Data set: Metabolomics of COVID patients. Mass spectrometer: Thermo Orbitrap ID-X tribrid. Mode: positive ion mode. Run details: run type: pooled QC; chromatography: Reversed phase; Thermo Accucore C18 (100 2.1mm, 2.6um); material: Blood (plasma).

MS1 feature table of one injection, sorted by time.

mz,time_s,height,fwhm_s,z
371.2644,814,1.6e6,21,1
118.9638,814,8.4e5,68,-
403.2744,814,2.7e5,16,-
101.0963,815,1.1e6,9,-
478.3291,815,1.7e5,8,-
703.5742,816,4.1e5,21,-
101.0102,816,1.9e5,9,-
118.9903,817,1.7e5,84,-
105.0398,817,9.5e5,34,-
116.9483,817,9.2e5,3,-
410.7618,818,1.5e6,22,2
367.9912,818,2.8e5,137,-
379.2888,818,2.2e5,14,-
411.7650,819,2.8e5,11,-
181.9029,819,1.4e5,7,-
102.0094,820,1.4e6,5,-
309.1674,821,1.7e5,22,-
385.7539,821,1.5e5,23,-
161.0295,821,1.9e5,64,-
101.0963,822,1.1e6,2,-
782.5685,822,3.8e5,22,1
73.0650,822,9.2e5,19,-
402.7731,822,4.9e5,21,-
174.9914,824,1.4e5,55,-
101.0963,825,1.1e6,7,-
130.9652,826,2.8e5,74,-
136.9542,827,1.4e6,27,-
235.0490,828,2.0e5,75,-
423.7695,829,2.0e5,25,-
112.1122,830,2.0e5,103,-
203.0591,831,2.4e5,46,-
105.0398,832,9.4e5,15,-
144.9809,832,9.0e5,94,-
130.1591,834,6.6e5,154,-
88.9912,834,2.9e5,11,-
427.0840,834,2.4e5,17,2
102.9704,835,6.8e5,84,-
181.0835,835,4.8e5,137,-
274.2014,835,1.6e5,45,-
119.0856,836,1.5e5,13,-
